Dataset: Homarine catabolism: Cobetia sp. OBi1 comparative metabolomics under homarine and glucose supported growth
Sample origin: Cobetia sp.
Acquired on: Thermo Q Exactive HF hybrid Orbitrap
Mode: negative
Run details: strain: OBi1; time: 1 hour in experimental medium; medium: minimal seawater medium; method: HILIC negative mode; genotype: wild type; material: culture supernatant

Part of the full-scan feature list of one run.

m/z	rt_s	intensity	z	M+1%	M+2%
145.051	568	5.3e5	-	-	-
141.066	569	1.7e6	1	8	-
106.040	571	4.6e6	-	-	-
128.032	572	2.7e6	1	3	6
116.928	573	7.0e5	-	-	-
96.976	574	7.1e5	-	-	-
214.081	582	5.0e5	-	-	-
80.964	584	1.5e6	-	-	-
96.976	585	8.5e5	-	-	-
105.045	592	6.1e5	-	-	-
130.040	592	6.1e5	-	-	-
120.056	592	6.0e5	-	-	-
131.036	592	5.9e5	-	-	-
61.987	593	4.5e6	-	-	-
83.024	595	1.8e6	-	-	-
109.040	595	1.4e6	1	5	-
80.964	595	1.3e6	-	-	-
145.051	595	9.9e5	-	-	-
65.013	595	8.1e5	-	-	-
92.024	595	7.2e5	-	-	-
136.051	595	6.3e5	-	-	-
148.051	595	5.6e5	-	-	-
163.062	595	5.2e5	-	-	-
82.029	595	5.0e5	-	-	-
96.976	599	8.5e5	-	-	-
61.987	602	4.4e6	-	-	-
154.947	605	2.8e6	-	-	-
61.987	610	4.0e6	-	-	-
96.976	610	7.6e5	-	-	-
165.019	618	8.5e6	1	9	-
292.892	618	5.3e5	-	-	-
121.029	620	2.9e6	1	7	-
106.040	623	7.3e6	1	5	2
107.035	623	2.3e6	1	5	-
132.056	623	1.4e6	-	-	-
109.040	623	1.3e6	-	-	-
91.029	623	9.1e5	-	-	-
145.051	623	8.7e5	-	-	-
131.036	623	6.9e5	-	-	-
120.056	623	6.8e5	-	-	-
105.045	623	6.6e5	-	-	-
118.040	623	6.5e5	-	-	-
121.051	623	6.1e5	-	-	-
171.067	623	5.6e5	-	-	-
157.051	623	5.3e5	-	-	-
83.024	624	1.4e6	-	-	-
61.987	627	4.0e6	-	-	-
95.979	627	1.3e6	-	-	-
83.024	635	1.4e6	-	-	-
96.976	639	9.0e5	-	-	-
61.987	640	3.7e6	-	-	-
229.018	641	1.2e6	-	-	-
109.040	642	1.0e6	-	-	-
132.056	642	1.1e6	-	-	-
351.042	644	3.6e6	1	13	2
61.987	646	3.7e6	-	-	-
96.976	646	8.0e5	-	-	-
174.954	648	5.8e5	-	-	-
95.979	651	1.0e6	-	-	-
82.029	654	5.4e5	-	-	-
83.024	661	1.6e6	-	-	-
109.040	662	1.6e6	-	-	-
96.976	662	7.2e5	-	-	-
61.987	664	3.7e6	-	-	-
96.976	668	7.5e5	-	-	-
102.055	670	5.2e5	-	-	-
146.045	673	3.7e6	1	7	-
82.029	673	4.9e5	-	-	-
95.979	675	1.2e6	-	-	-
91.029	679	1.3e6	-	-	-
68.013	679	8.6e5	-	-	-
131.036	679	6.1e5	-	-	-
105.045	679	5.7e5	-	-	-
122.035	679	5.5e5	-	-	-
110.035	679	4.9e5	-	-	-
96.976	681	8.1e5	-	-	-
96.976	692	8.9e5	-	-	-
173.957	693	8.6e5	-	-	-
62.996	695	8.1e6	-	-	-
214.080	695	6.4e5	-	-	-
210.060	696	6.8e5	-	-	-
94.980	698	2.4e7	-	-	-
172.957	698	8.1e6	-	-	-
95.979	698	1.3e6	-	-	-
80.964	699	1.6e6	-	-	-
65.013	700	1.4e6	-	-	-
106.040	703	1.2e7	1	5	1
107.035	703	3.8e6	1	4	-
83.024	703	2.9e6	1	3	-
109.040	703	2.9e6	1	5	-
132.056	703	2.0e6	1	7	-
145.051	703	1.9e6	1	9	-
91.029	703	1.8e6	-	-	-
136.051	703	1.1e6	-	-	-
148.051	703	1.1e6	-	-	-
92.024	703	1.1e6	-	-	-
68.013	703	1.1e6	-	-	-
120.056	703	1.1e6	-	-	-
131.036	703	1.1e6	-	-	-
134.035	703	9.1e5	-	-	-
82.040	703	8.9e5	-	-	-
163.062	703	8.7e5	-	-	-
66.009	703	8.5e5	-	-	-
105.045	703	8.5e5	-	-	-
130.040	703	8.1e5	-	-	-
122.035	703	7.8e5	-	-	-
82.029	703	7.5e5	-	-	-
171.067	703	7.5e5	-	-	-
157.051	703	7.5e5	-	-	-
118.040	703	7.3e5	-	-	-
150.067	703	7.3e5	-	-	-
123.055	703	7.1e5	-	-	-
110.035	703	7.0e5	-	-	-
121.051	703	6.9e5	-	-	-
159.067	703	6.7e5	-	-	-
133.051	703	6.1e5	-	-	-
95.024	703	6.0e5	-	-	-
186.078	703	5.8e5	-	-	-
107.024	703	5.8e5	-	-	-
81.045	703	5.8e5	-	-	-
124.051	703	5.7e5	-	-	-
147.067	703	5.7e5	-	-	-
111.055	703	5.6e5	-	-	-
175.062	703	5.4e5	-	-	-
61.987	704	4.0e6	-	-	-
232.925	704	1.3e6	-	-	-
61.995	706	1.0e7	-	-	-
310.903	706	7.4e5	-	-	-
61.987	709	4.0e6	-	-	-
171.016	714	1.5e6	-	-	-
121.044	715	6.4e6	1	5	-
61.987	715	3.8e6	-	-	-
109.040	728	1.8e6	1	5	-
145.051	728	9.1e5	1	9	-
65.013	728	8.5e5	-	-	-
148.051	728	5.5e5	-	-	-
82.029	728	5.4e5	-	-	-
131.036	741	6.2e5	-	-	-
171.067	741	5.5e5	-	-	-
353.150	744	6.0e6	-	-	-
352.147	745	8.4e5	-	-	-
61.987	746	3.2e6	-	-	-
375.132	746	5.3e5	-	-	-
107.035	747	2.1e6	-	-	-
132.056	747	1.2e6	-	-	-
91.029	747	1.1e6	-	-	-
145.051	747	9.1e5	-	-	-
65.013	747	8.5e5	-	-	-
148.051	747	6.3e5	-	-	-
136.051	747	6.1e5	-	-	-
68.013	747	6.0e5	-	-	-
92.024	747	6.0e5	-	-	-
120.056	747	5.6e5	-	-	-
131.036	747	5.2e5	-	-	-
134.035	747	5.2e5	-	-	-
105.045	748	4.9e5	-	-	-
61.987	751	3.0e6	-	-	-
133.013	751	6.2e5	-	-	-
82.029	756	5.7e5	-	-	-
95.979	760	6.0e5	-	-	-
83.024	777	1.4e6	-	-	-
374.952	787	6.2e5	-	-	-
200.986	788	1.8e7	-	-	-
61.987	788	2.4e6	-	-	-
135.944	788	1.1e6	-	-	-
155.988	788	9.7e5	-	-	-
202.982	788	8.2e5	1	13	-
99.989	790	2.2e6	-	-	-
61.987	791	2.3e6	-	-	-
201.990	791	1.2e6	-	-	-
61.987	796	2.2e6	-	-	-
83.024	801	1.1e6	-	-	-
61.987	806	2.3e6	-	-	-
61.987	809	2.2e6	-	-	-
65.013	812	6.6e5	-	-	-
131.036	812	5.5e5	-	-	-
61.987	815	2.4e6	-	-	-
210.972	822	4.9e5	-	-	-
88.987	825	3.1e6	1	3	2
98.955	829	6.2e5	-	-	-
138.970	831	4.0e6	1	2	4
118.941	832	6.5e5	-	-	-
61.987	834	2.0e6	-	-	-
216.909	835	8.4e5	-	-	-
80.964	837	1.1e6	-	-	-
92.024	839	6.3e5	-	-	-
96.959	840	8.1e7	1	0	4
194.927	840	1.7e7	1	0	9
83.024	840	1.6e6	-	-	-
91.029	840	9.8e5	-	-	-
65.013	840	7.3e5	-	-	-
97.958	840	6.7e5	-	-	-
148.051	840	5.7e5	-	-	-
122.035	840	4.9e5	-	-	-
107.035	845	2.0e6	1	5	-
174.937	845	6.0e5	-	-	-
136.051	845	5.4e5	-	-	-
61.987	850	2.3e6	-	-	-
61.987	857	2.4e6	-	-	-
172.957	862	5.8e5	-	-	-
80.964	864	1.1e6	-	-	-
163.062	865	5.4e5	-	-	-
145.051	869	7.4e5	1	9	-
68.013	869	5.1e5	-	-	-
131.036	870	5.2e5	-	-	-
214.080	872	5.0e5	-	-	-
107.035	882	1.2e6	-	-	-
61.987	885	2.2e6	-	-	-
90.970	892	6.7e5	-	-	-
96.959	893	8.8e5	-	-	-
80.964	900	8.3e5	-	-	-
107.035	910	2.5e6	1	4	-
109.040	910	1.8e6	-	-	-
83.024	910	1.7e6	-	-	-
145.051	910	1.2e6	1	6	-
136.051	910	7.0e5	-	-	-
131.036	910	6.6e5	-	-	-
68.013	910	6.5e5	-	-	-
148.051	910	6.0e5	-	-	-
92.024	910	6.0e5	-	-	-
82.029	910	5.8e5	-	-	-
163.062	910	5.7e5	-	-	-
65.013	910	5.7e5	-	-	-
171.067	910	5.3e5	-	-	-
157.051	910	5.2e5	-	-	-
105.045	910	5.1e5	-	-	-
134.035	910	5.1e5	-	-	-
61.987	913	2.1e6	-	-	-
90.970	915	6.8e5	-	-	-
61.987	924	2.2e6	-	-	-
61.987	927	2.3e6	-	-	-
65.013	936	6.3e5	-	-	-
90.970	936	7.8e5	-	-	-
80.964	937	1.2e6	-	-	-
61.987	945	2.4e6	-	-	-
61.987	950	2.3e6	-	-	-
90.970	952	6.7e5	-	-	-
65.013	957	8.3e5	-	-	-
136.051	957	5.4e5	-	-	-
61.987	958	2.2e6	-	-	-
90.970	963	7.1e5	-	-	-
109.040	964	1.2e6	-	-	-
61.987	965	4.8e6	-	-	-
116.928	965	8.0e5	-	-	-
90.970	967	7.9e5	-	-	-
90.970	972	7.4e5	-	-	-
109.040	974	1.3e6	-	-	-
68.013	974	5.8e5	-	-	-
61.996	976	6.9e5	-	-	-
90.970	988	7.8e5	-	-	-
61.987	990	2.1e6	-	-	-
61.996	994	6.8e5	-	-	-
90.970	995	8.1e5	-	-	-
135.944	996	2.6e6	1	4	39
61.987	998	2.3e6	-	-	-
107.035	1002	1.4e6	1	4	-
90.970	1009	8.1e5	-	-	-
122.035	1014	5.1e5	-	-	-
131.036	1014	5.0e5	-	-	-
109.040	1015	1.7e6	-	-	-
65.013	1015	8.2e5	-	-	-
92.024	1015	6.3e5	-	-	-
61.987	1016	2.3e6	-	-	-
61.996	1019	6.9e5	-	-	-
90.970	1021	7.6e5	-	-	-
61.987	1024	2.1e6	-	-	-
109.040	1025	1.2e6	-	-	-
90.970	1026	8.5e5	-	-	-
61.996	1032	6.7e5	-	-	-
61.987	1037	2.4e6	-	-	-
83.024	1045	1.7e6	-	-	-
61.987	1048	2.2e6	-	-	-
80.964	1051	1.3e6	-	-	-
109.040	1052	1.7e6	-	-	-
132.056	1052	1.4e6	-	-	-
91.029	1052	1.1e6	-	-	-
90.970	1055	9.2e5	-	-	-
94.992	1055	6.2e5	-	-	-
61.987	1060	2.3e6	-	-	-
61.987	1066	2.3e6	-	-	-
61.996	1068	7.6e5	-	-	-
83.024	1073	2.2e6	-	-	-
90.970	1073	9.2e5	-	-	-
82.029	1073	5.6e5	-	-	-
61.987	1074	2.3e6	-	-	-
134.035	1074	5.5e5	-	-	-
94.992	1081	6.9e5	-	-	-
61.987	1090	2.3e6	-	-	-
83.024	1092	1.7e6	-	-	-
90.970	1094	9.5e5	-	-	-
94.992	1097	7.1e5	-	-	-
90.970	1098	9.3e5	-	-	-
122.035	1102	6.1e5	1	7	-
90.970	1105	9.9e5	-	-	-
90.970	1111	9.1e5	-	-	-
61.987	1113	2.1e6	-	-	-
90.970	1117	9.0e5	-	-	-
94.992	1118	7.6e5	-	-	-
122.035	1118	5.3e5	-	-	-
61.987	1119	2.1e6	-	-	-
132.056	1122	1.2e6	-	-	-
122.035	1125	6.4e5	-	-	-
90.970	1126	9.8e5	-	-	-
61.987	1128	2.2e6	-	-	-
83.024	1140	2.7e6	-	-	-
91.029	1140	1.5e6	-	-	-
132.056	1140	1.4e6	-	-	-
65.013	1140	1.2e6	-	-	-
82.029	1140	1.0e6	-	-	-
175.062	1140	5.7e5	-	-	-
66.009	1140	5.5e5	-	-	-
61.987	1141	2.4e6	-	-	-
94.992	1142	7.5e5	-	-	-
132.056	1153	1.5e6	-	-	-
122.035	1153	7.4e5	-	-	-
121.051	1153	5.2e5	-	-	-
61.987	1154	2.0e6	-	-	-
90.970	1156	1.0e6	-	-	-
94.992	1157	8.0e5	-	-	-
61.987	1160	2.3e6	-	-	-
66.009	1160	6.8e5	-	-	-
80.964	1162	1.3e6	-	-	-
61.987	1172	2.1e6	-	-	-
90.970	1172	9.7e5	-	-	-
61.996	1172	8.1e5	-	-	-
61.987	1179	2.2e6	-	-	-
90.970	1182	9.9e5	-	-	-
66.009	1182	4.9e5	-	-	-
94.992	1183	8.7e5	-	-	-
122.035	1184	8.4e5	-	-	-
61.987	1187	2.2e6	-	-	-
105.045	1187	7.7e5	-	-	-
90.970	1190	1.1e6	-	-	-
135.944	1190	1.1e6	-	-	-
80.964	1193	1.1e6	-	-	-
94.992	1194	8.0e5	-	-	-
61.987	1202	2.0e6	-	-	-
132.056	1202	1.7e6	-	-	-
136.051	1202	1.1e6	-	-	-
120.056	1202	8.1e5	-	-	-
159.067	1202	6.5e5	-	-	-
90.009	1202	5.1e5	-	-	-
90.970	1204	1.1e6	-	-	-
94.992	1211	8.8e5	-	-	-
91.029	1212	1.8e6	-	-	-
107.035	1213	3.1e6	-	-	-
132.056	1213	2.0e6	-	-	-
80.964	1213	1.3e6	-	-	-
136.051	1213	1.1e6	-	-	-
122.035	1213	1.0e6	-	-	-
105.045	1213	7.6e5	-	-	-
133.051	1213	6.7e5	-	-	-
171.067	1213	6.6e5	-	-	-
118.040	1213	6.4e5	-	-	-
210.060	1213	5.4e5	-	-	-
83.024	1214	3.2e6	1	4	-
66.009	1214	8.2e5	-	-	-
95.024	1214	7.5e5	-	-	-
123.055	1214	6.6e5	-	-	-
86.024	1214	6.5e5	-	-	-
110.035	1214	5.4e5	-	-	-
65.997	1214	5.4e5	-	-	-
111.055	1214	4.9e5	-	-	-
61.987	1218	2.2e6	-	-	-
61.996	1218	8.5e5	-	-	-
83.024	1234	2.9e6	-	-	-
122.035	1235	8.5e5	-	-	-
66.009	1235	7.9e5	-	-	-
61.987	1237	2.1e6	-	-	-
61.987	1247	2.0e6	-	-	-
122.035	1247	9.1e5	-	-	-
90.970	1252	1.1e6	-	-	-
61.987	1258	2.0e6	-	-	-
136.051	1263	1.3e6	-	-	-
95.024	1263	8.3e5	-	-	-
66.009	1263	7.2e5	-	-	-
123.055	1263	5.6e5	-	-	-
61.987	1264	2.1e6	-	-	-
82.029	1264	1.0e6	-	-	-
107.035	1274	4.0e6	1	5	-
132.056	1274	2.3e6	-	-	-
91.029	1274	1.9e6	-	-	-
122.035	1274	1.4e6	-	-	-
148.051	1274	1.4e6	-	-	-
163.062	1274	1.0e6	-	-	-
131.036	1274	1.0e6	-	-	-
120.056	1274	9.6e5	-	-	-
130.040	1274	8.7e5	-	-	-
118.040	1274	7.2e5	-	-	-
94.992	1275	9.7e5	-	-	-
90.970	1277	1.2e6	-	-	-
61.996	1279	8.2e5	-	-	-
61.987	1280	2.1e6	-	-	-
111.055	1283	5.6e5	-	-	-
90.970	1286	1.2e6	-	-	-
121.051	1286	8.9e5	-	-	-
83.024	1287	3.7e6	-	-	-
136.051	1287	1.4e6	1	7	-
132.056	1294	2.2e6	-	-	-
106.040	1295	1.0e7	-	-	-
134.035	1295	1.1e6	-	-	-
118.040	1295	9.0e5	-	-	-
150.067	1295	7.4e5	-	-	-
121.040	1295	5.7e5	-	-	-
94.992	1296	1.1e6	-	-	-
90.970	1296	1.1e6	-	-	-
61.987	1297	2.0e6	-	-	-
91.029	1298	1.8e6	-	-	-
90.970	1301	1.1e6	-	-	-
90.970	1311	1.1e6	-	-	-
109.040	1313	4.3e6	-	-	-
123.056	1313	7.3e5	-	-	-
149.046	1313	5.9e5	-	-	-
75.008	1316	5.9e5	-	-	-
